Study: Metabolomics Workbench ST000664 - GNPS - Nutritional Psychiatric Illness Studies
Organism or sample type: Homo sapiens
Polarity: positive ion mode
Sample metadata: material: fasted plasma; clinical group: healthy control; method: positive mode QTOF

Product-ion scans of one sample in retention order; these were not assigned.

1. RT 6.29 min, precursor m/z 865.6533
#peak_mz | I [%]
184.0733 | 10
806.5688 | 8
807.5714 | 100

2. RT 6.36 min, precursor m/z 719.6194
#peak_mz | I [%]
184.0729 | 100
185.0758 | 30
186.0770 | 12

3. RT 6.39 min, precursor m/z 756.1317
#peak_mz | I [%]
184.0729 | 100
185.0778 | 7

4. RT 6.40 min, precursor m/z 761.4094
#peak_mz | I [%]
184.0734 | 100
185.0765 | 43
186.0777 | 31
759.1400 | 5

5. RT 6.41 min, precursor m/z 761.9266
#peak_mz | I [%]
184.0734 | 100
185.0765 | 45
186.0779 | 33
187.0804 | 5
759.1316 | 4

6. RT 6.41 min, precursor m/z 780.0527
#peak_mz | I [%]
184.0733 | 55
185.0767 | 6
597.4846 | 10
721.4745 | 13
758.5674 | 72
759.5710 | 100
760.5747 | 47

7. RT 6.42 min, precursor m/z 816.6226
#peak_mz | I [%]
184.0733 | 14
758.5679 | 100
816.6198 | 14

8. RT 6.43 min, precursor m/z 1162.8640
#peak_mz | I [%]
184.0727 | 12
758.5670 | 100
759.5695 | 55
760.5762 | 8
782.5662 | 10
783.5698 | 12
784.5770 | 7
808.5828 | 46
809.5854 | 24

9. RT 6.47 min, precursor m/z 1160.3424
#peak_mz | I [%]
184.0730 | 9
597.4821 | 4
721.4833 | 6
758.5681 | 84
759.5666 | 11
780.5485 | 100
781.5478 | 25
782.5664 | 42
804.5468 | 44
1160.3375 | 56

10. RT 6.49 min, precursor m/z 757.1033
#peak_mz | I [%]
184.0736 | 100
185.0789 | 11
754.5734 | 4

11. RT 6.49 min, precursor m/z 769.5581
#peak_mz | I [%]
184.0735 | 29
579.5349 | 5
580.5356 | 50
597.4852 | 12
721.4765 | 15
758.5698 | 100
759.5688 | 12
760.5793 | 5
761.5732 | 5

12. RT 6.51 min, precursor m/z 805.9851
#peak_mz | I [%]
184.0735 | 100
623.4984 | 11
746.4811 | 4
747.4906 | 8
747.5757 | 9
784.5790 | 46
785.5853 | 48
786.5925 | 13

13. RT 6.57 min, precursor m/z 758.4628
#peak_mz | I [%]
86.0979 | 5
125.0002 | 11
184.0734 | 100
184.8504 | 6
184.9632 | 7
185.0685 | 5
185.1687 | 5
496.3392 | 9
756.1357 | 22

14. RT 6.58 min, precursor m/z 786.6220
#peak_mz | I [%]
125.0003 | 4
184.0734 | 100
185.0765 | 48
186.0780 | 21
784.0613 | 10

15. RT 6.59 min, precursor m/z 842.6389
#peak_mz | I [%]
184.0731 | 12
784.5811 | 100
842.6344 | 14

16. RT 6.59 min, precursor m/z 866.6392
#peak_mz | I [%]
184.0734 | 11
808.5834 | 100
866.6346 | 17

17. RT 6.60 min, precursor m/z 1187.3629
#peak_mz | I [%]
184.0732 | 13
758.5668 | 26
759.5665 | 14
782.5663 | 15
784.5809 | 100
785.5864 | 22
806.5666 | 63
807.5676 | 20
808.5819 | 38
1187.3563 | 39

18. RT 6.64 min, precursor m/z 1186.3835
#peak_mz | I [%]
758.5684 | 60
780.5503 | 27
782.5682 | 22
784.5859 | 100
785.5864 | 40
786.5885 | 20
796.5862 | 27
806.5659 | 48
808.5777 | 50
830.5637 | 36

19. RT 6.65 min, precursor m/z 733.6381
#peak_mz | I [%]
184.0732 | 100
185.0763 | 38
186.0776 | 16
715.5987 | 6

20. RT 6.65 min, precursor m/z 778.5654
#peak_mz | I [%]
184.0737 | 19
579.5398 | 2
593.5452 | 2
637.5182 | 31
731.6058 | 5
766.5700 | 4
767.5703 | 2
772.5831 | 4
773.5974 | 2
778.5682 | 100

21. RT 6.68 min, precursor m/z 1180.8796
#peak_mz | I [%]
184.0723 | 11
758.5709 | 47
759.5728 | 19
766.5758 | 5
772.5792 | 6
784.5837 | 100
785.5867 | 51
792.5933 | 6
808.5809 | 8
809.5886 | 7

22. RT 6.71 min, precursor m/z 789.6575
#peak_mz | I [%]
184.0736 | 29
606.4927 | 6
730.4844 | 26
731.6050 | 100
772.5900 | 4

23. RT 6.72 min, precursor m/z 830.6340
#peak_mz | I [%]
184.0735 | 12
647.4965 | 4
771.4916 | 5
772.5840 | 100

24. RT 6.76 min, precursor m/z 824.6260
#peak_mz | I [%]
184.0741 | 18
766.5743 | 100

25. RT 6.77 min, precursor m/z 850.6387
#peak_mz | I [%]
184.0739 | 12
792.5890 | 100
850.6379 | 23

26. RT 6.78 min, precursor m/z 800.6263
#peak_mz | I [%]
184.0731 | 22
742.5737 | 100

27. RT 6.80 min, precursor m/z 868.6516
#peak_mz | I [%]
184.0724 | 10
810.5995 | 100
868.6522 | 18

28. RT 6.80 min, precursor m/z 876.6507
#peak_mz | I [%]
184.0724 | 11
818.6043 | 100
876.6501 | 19

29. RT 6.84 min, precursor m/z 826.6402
#peak_mz | I [%]
184.0730 | 14
768.5878 | 100
826.6360 | 22

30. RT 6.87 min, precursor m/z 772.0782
#peak_mz | I [%]
184.0726 | 100
599.4966 | 9
600.5025 | 5
723.4860 | 12
724.4957 | 9
760.5802 | 87
761.5814 | 70
762.5876 | 4
766.5663 | 6
772.0717 | 14

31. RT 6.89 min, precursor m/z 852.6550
#peak_mz | I [%]
184.0723 | 12
794.6030 | 100
852.6524 | 15

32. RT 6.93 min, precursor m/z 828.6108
#peak_mz | I [%]
184.0731 | 17
770.6015 | 26
828.6103 | 100

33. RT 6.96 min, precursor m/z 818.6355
#peak_mz | I [%]
184.0734 | 20
760.5830 | 100
810.5975 | 5

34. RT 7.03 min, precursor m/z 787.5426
#peak_mz | I [%]
125.0001 | 9
184.0731 | 100
184.9629 | 6
185.0758 | 37
525.3730 | 5
785.0782 | 20

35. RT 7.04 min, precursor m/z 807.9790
#peak_mz | I [%]
184.0735 | 49
185.0766 | 6
625.5186 | 5
749.5093 | 7
786.5996 | 90
787.6040 | 100
788.6061 | 23

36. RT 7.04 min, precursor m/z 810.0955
#peak_mz | I [%]
184.0728 | 100
807.9910 | 6
808.5831 | 4

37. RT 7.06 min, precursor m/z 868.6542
#peak_mz | I [%]
184.0733 | 11
810.5997 | 100
868.6508 | 17

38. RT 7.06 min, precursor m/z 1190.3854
#peak_mz | I [%]
184.0722 | 7
749.5073 | 6
786.5958 | 93
787.6019 | 15
808.5781 | 100
809.5828 | 12
810.5947 | 8
1190.3800 | 33

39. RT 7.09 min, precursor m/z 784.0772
#peak_mz | I [%]
184.0734 | 100
185.0769 | 6
762.5839 | 4

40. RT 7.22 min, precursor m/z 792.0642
#peak_mz | I [%]
184.0728 | 100
651.5365 | 49
733.5084 | 25
734.5714 | 13
774.6102 | 35
775.5858 | 13
775.6075 | 19
786.5868 | 40
787.6050 | 34
792.0534 | 30

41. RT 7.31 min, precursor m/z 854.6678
#peak_mz | I [%]
184.0730 | 10
795.6110 | 5
796.6171 | 100
854.6658 | 20

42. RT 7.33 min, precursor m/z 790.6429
#peak_mz | I [%]
184.0729 | 79
185.0766 | 19
186.0745 | 12
605.5464 | 28
731.4816 | 9
732.5958 | 100
746.5956 | 10
768.5892 | 7
786.5936 | 19
786.6301 | 12

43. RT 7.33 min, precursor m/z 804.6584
#peak_mz | I [%]
184.0734 | 14
746.6036 | 100
804.6523 | 18

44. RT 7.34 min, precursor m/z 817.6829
#peak_mz | I [%]
184.0735 | 25
758.5182 | 6
759.5518 | 4
759.6339 | 100
817.6746 | 41

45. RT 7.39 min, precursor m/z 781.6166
#peak_mz | I [%]
184.0722 | 3
388.2923 | 1
389.2950 | 2
390.2958 | 1
579.5318 | 2
598.5510 | 11
639.5635 | 1
640.5685 | 6
722.5421 | 20
781.6099 | 100

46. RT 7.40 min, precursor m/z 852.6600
#peak_mz | I [%]
184.0727 | 12
794.6031 | 100
852.6485 | 23

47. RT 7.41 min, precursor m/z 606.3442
#peak_mz | I [%]
223.0519 | 40
224.0551 | 20
271.2061 | 31
272.2095 | 39
279.1149 | 100
280.1180 | 82
335.1773 | 64
336.1811 | 82
494.1935 | 19
550.2558 | 32

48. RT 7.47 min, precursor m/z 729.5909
#peak_mz | I [%]
307.2986 | 6
337.2741 | 100
338.2776 | 99
340.2935 | 6
392.2912 | 51
393.2945 | 51
460.2824 | 6
461.2849 | 7
588.5418 | 55
711.5487 | 7

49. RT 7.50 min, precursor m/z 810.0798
#peak_mz | I [%]
146.9808 | 9
184.0727 | 100
605.5490 | 21
627.5328 | 60
750.5661 | 17
751.5231 | 79
785.6508 | 14
786.6484 | 12
807.6310 | 22
810.0830 | 12

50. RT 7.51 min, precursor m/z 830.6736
#peak_mz | I [%]
184.0732 | 13
772.6166 | 100
830.6613 | 24

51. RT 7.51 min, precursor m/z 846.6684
#peak_mz | I [%]
184.0733 | 11
788.6138 | 100
846.6624 | 18

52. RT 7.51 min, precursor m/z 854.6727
#peak_mz | I [%]
184.0732 | 11
796.6185 | 100
854.6753 | 15

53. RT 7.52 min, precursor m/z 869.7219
#peak_mz | I [%]
184.0730 | 18
811.6653 | 100

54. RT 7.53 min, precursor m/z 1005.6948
#peak_mz | I [%]
184.0727 | 10
811.6638 | 100
1005.6909 | 26

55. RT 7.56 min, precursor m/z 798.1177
#peak_mz | I [%]
184.0732 | 100
185.0761 | 12
748.5579 | 5
762.5972 | 7
784.5793 | 11
785.6514 | 14
788.6144 | 32
789.6198 | 23
790.6219 | 12
798.1138 | 12

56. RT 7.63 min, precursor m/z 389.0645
#peak_mz | I [%]
116.9681 | 25
195.0363 | 100
371.0549 | 21
389.0657 | 7

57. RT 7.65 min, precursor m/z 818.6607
#peak_mz | I [%]
184.0732 | 15
759.5286 | 17
760.5837 | 100

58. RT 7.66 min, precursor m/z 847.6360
#peak_mz | I [%]
184.0735 | 11
788.6128 | 9
789.6198 | 100

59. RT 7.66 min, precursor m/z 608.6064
#peak_mz | I [%]
59.0642 | 17
131.0731 | 2
217.0194 | 3
313.2809 | 2
496.2745 | 6
550.5560 | 2
552.3458 | 5
591.3688 | 5
608.6085 | 100

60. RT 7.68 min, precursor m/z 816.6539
#peak_mz | I [%]
184.0731 | 53
185.0765 | 8
758.5673 | 100

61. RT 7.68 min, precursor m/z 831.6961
#peak_mz | I [%]
184.0733 | 34
773.6508 | 89
831.6941 | 100

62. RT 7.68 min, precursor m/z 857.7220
#peak_mz | I [%]
184.0729 | 16
195.0358 | 17
799.6608 | 100
857.7141 | 10

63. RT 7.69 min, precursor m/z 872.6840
#peak_mz | I [%]
184.0734 | 11
814.6310 | 100

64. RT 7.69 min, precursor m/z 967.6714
#peak_mz | I [%]
184.0734 | 14
773.6488 | 100
967.6761 | 24

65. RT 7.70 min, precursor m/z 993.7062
#peak_mz | I [%]
184.0732 | 12
799.6639 | 100
993.6973 | 21

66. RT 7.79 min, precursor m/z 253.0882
#peak_mz | I [%]
59.0633 | 45
116.9683 | 67
134.9788 | 6
195.0370 | 100
253.0919 | 11

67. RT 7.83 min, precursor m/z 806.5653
#peak_mz | I [%]
184.0729 | 20
665.5859 | 4
748.6169 | 74
806.5737 | 100

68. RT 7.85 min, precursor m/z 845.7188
#peak_mz | I [%]
184.0735 | 19
787.6655 | 100
845.7198 | 15

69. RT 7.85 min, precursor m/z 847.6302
#peak_mz | I [%]
184.0733 | 16
788.6663 | 12
789.6606 | 100

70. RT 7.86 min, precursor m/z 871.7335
#peak_mz | I [%]
184.0737 | 17
813.6820 | 100
871.7368 | 13

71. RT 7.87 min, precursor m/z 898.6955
#peak_mz | I [%]
184.0733 | 12
840.6420 | 100

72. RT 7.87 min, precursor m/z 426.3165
#peak_mz | I [%]
118.9224 | 2
162.9473 | 17
184.0727 | 2
222.0154 | 3
240.0327 | 3
264.2697 | 12
383.1757 | 2
404.3133 | 4
417.3134 | 19
426.3191 | 100

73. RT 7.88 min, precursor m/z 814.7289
#peak_mz | I [%]
125.0004 | 5
184.0735 | 100
185.0765 | 35
796.6746 | 15
812.0673 | 10

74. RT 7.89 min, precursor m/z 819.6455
#peak_mz | I [%]
184.0735 | 11
586.5964 | 1
604.5957 | 1
612.5983 | 2
630.6193 | 1
636.6235 | 2
760.6094 | 4
761.5865 | 30
790.1183 | 3
819.6562 | 100

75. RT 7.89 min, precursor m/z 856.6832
#peak_mz | I [%]
184.0738 | 14
652.5961 | 9
776.5808 | 6
798.6337 | 100
856.6833 | 24

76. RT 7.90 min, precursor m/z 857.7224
#peak_mz | I [%]
184.0728 | 17
799.6601 | 100
857.7104 | 14

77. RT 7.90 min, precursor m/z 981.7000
#peak_mz | I [%]
184.0731 | 13
787.6658 | 100
981.6927 | 22

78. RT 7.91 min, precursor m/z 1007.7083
#peak_mz | I [%]
184.0733 | 12
813.6810 | 100
1007.7109 | 21

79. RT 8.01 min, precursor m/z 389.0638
#peak_mz | I [%]
116.9683 | 25
134.9787 | 4
195.0361 | 100
371.0541 | 21
389.0654 | 6

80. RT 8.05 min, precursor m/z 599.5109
#peak_mz | I [%]
59.0628 | 18
564.4946 | 4
564.5130 | 3
599.5162 | 100

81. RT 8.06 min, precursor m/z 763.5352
#peak_mz | I [%]
116.9683 | 6
184.0730 | 99
185.0768 | 19
195.0359 | 100
617.5031 | 7
763.5286 | 31

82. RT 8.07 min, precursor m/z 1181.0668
#peak_mz | I [%]
313.2741 | 23
339.2893 | 24
551.5019 | 82
569.5086 | 6
577.5175 | 70
586.5408 | 22
595.5270 | 13
612.5550 | 100
1181.0562 | 23

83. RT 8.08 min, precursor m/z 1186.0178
#peak_mz | I [%]
591.4950 | 42
617.5100 | 100
1186.0137 | 41

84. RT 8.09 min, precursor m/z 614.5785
#peak_mz | I [%]
313.2724 | 14
314.2761 | 23
315.2790 | 15
339.2879 | 13
340.2920 | 25
341.2953 | 18
579.5240 | 100
597.5338 | 8

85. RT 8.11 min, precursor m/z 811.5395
#peak_mz | I [%]
184.0733 | 82
217.0168 | 36
613.6116 | 12
617.5078 | 100
628.5982 | 32
631.6186 | 21
752.5878 | 78
793.6699 | 71
809.6477 | 16
811.5410 | 55

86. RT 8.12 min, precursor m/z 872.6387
#peak_mz | I [%]
184.0725 | 16
813.5651 | 13
813.6843 | 6
814.6843 | 100
872.6478 | 72

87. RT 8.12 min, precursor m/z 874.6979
#peak_mz | I [%]
184.0731 | 38
815.5816 | 4
816.6492 | 100

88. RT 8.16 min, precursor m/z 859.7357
#peak_mz | I [%]
184.0735 | 17
801.6815 | 100
859.7325 | 15

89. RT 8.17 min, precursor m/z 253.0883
#peak_mz | I [%]
59.0631 | 44
116.9681 | 62
134.9788 | 5
195.0362 | 100
253.0893 | 13

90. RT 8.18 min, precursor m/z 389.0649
#peak_mz | I [%]
116.9684 | 26
134.9787 | 4
195.0364 | 100
371.0528 | 21
389.0669 | 8

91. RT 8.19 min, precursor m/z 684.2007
#peak_mz | I [%]
207.0296 | 2
221.0832 | 4
267.0000 | 2
281.0521 | 3
341.0168 | 16
355.0679 | 11
359.0284 | 2
400.9898 | 2
429.0900 | 26
684.2004 | 100

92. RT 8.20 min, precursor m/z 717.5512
#peak_mz | I [%]
59.0625 | 23
184.0721 | 100
341.3123 | 16
342.3042 | 39
411.3023 | 10
420.3230 | 16
610.2678 | 43
682.5916 | 89
682.6260 | 41
700.5955 | 13

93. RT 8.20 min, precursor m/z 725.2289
#peak_mz | I [%]
59.0638 | 18
195.0366 | 43
427.0087 | 11
427.0217 | 7
621.0385 | 27
643.5220 | 27
664.9922 | 10
665.0187 | 10
666.5015 | 9
725.2258 | 100

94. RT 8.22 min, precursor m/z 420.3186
#peak_mz | I [%]
107.0496 | 5
162.9446 | 14
184.0712 | 3
264.2634 | 8
313.0014 | 6
325.0360 | 9
325.0611 | 3
385.3394 | 3
411.3142 | 24
420.3171 | 100

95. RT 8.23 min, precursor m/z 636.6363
#peak_mz | I [%]
59.0610 | 10
59.0657 | 6
250.2468 | 7
337.2705 | 7
339.2923 | 17
554.4581 | 29
601.5172 | 15
618.5879 | 11
618.6317 | 12
636.6378 | 100

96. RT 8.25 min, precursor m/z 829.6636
#peak_mz | I [%]
184.0722 | 100
185.0771 | 11
186.0774 | 5
264.2680 | 4
619.6190 | 8
631.6172 | 19
649.6307 | 28
667.6511 | 5
811.6795 | 83
823.6662 | 31

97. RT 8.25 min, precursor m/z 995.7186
#peak_mz | I [%]
184.0732 | 13
801.6816 | 100

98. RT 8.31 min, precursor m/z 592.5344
#peak_mz | I [%]
59.0624 | 15
60.0618 | 2
60.0684 | 2
62.0613 | 2
250.2514 | 2
426.3159 | 1
495.3954 | 2
534.3572 | 6
574.5894 | 2
592.5284 | 100

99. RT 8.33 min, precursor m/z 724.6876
#peak_mz | I [%]
59.0616 | 12
361.2787 | 3
425.3247 | 4
427.0054 | 6
609.5546 | 3
621.0447 | 10
689.4989 | 6
707.4973 | 2
707.5295 | 7
724.6893 | 100

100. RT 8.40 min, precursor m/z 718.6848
#peak_mz | I [%]
59.0624 | 8
184.0739 | 13
341.3090 | 4
342.3108 | 12
343.3109 | 8
609.5758 | 5
642.6208 | 5
683.6074 | 90
701.6182 | 5
718.6769 | 100
